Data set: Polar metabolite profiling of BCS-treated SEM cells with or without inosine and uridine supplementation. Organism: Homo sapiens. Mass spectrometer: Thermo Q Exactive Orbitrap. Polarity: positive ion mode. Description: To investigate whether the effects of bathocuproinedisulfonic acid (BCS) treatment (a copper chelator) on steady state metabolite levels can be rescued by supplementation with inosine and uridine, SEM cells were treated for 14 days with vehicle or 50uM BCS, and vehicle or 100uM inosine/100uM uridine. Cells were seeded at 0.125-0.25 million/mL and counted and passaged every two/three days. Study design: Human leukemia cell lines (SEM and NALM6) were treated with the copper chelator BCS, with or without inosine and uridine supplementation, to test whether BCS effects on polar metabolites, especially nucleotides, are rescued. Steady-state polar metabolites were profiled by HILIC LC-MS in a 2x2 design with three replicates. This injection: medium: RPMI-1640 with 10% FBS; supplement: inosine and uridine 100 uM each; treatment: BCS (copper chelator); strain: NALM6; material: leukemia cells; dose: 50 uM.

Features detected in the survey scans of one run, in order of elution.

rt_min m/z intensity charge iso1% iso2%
7.23 303.068 1.6e5 - - -
7.23 238.092 1.5e5 - - -
7.23 166.090 1.4e5 - - -
7.23 345.042 1.3e5 - - -
7.23 310.130 1.3e5 - - -
7.23 168.065 1.1e5 - - -
7.25 202.071 6.0e5 - - -
7.25 277.102 3.5e5 - - -
7.25 146.980 3.0e5 - - -
7.25 142.050 2.3e5 - - -
7.25 234.077 2.2e5 - - -
7.25 317.047 1.4e5 - - -
7.27 144.982 7.5e5 - - -
7.27 316.063 2.2e5 - - -
7.27 200.164 1.8e5 - - -
7.27 380.118 1.6e5 - - -
7.27 245.113 1.5e5 - - -
7.27 329.047 1.3e5 - - -
7.27 256.042 1.2e5 - - -
7.29 332.146 3.0e5 - - -
7.29 314.084 2.7e5 - - -
7.29 123.040 1.3e5 - - -
7.29 312.092 1.3e5 - - -
7.29 437.092 1.2e5 - - -
7.29 302.098 1.2e5 - - -
7.29 142.123 1.1e5 - - -
7.31 375.198 4.8e5 - - -
7.31 294.116 1.2e5 - - -
7.31 144.138 1.1e5 - - -
7.33 133.073 5.4e5 - - -
7.33 291.068 5.0e5 - - -
7.33 366.131 3.4e5 - - -
7.33 170.096 1.4e5 - - -
7.35 132.070 4.6e5 - - -
7.35 285.094 3.9e5 - - -
7.35 281.139 2.2e5 - - -
7.35 448.174 1.6e5 - - -
7.35 322.294 1.2e5 - - -
7.35 787.663 9.9e4 - - -
7.37 98.984 5.3e5 - - -
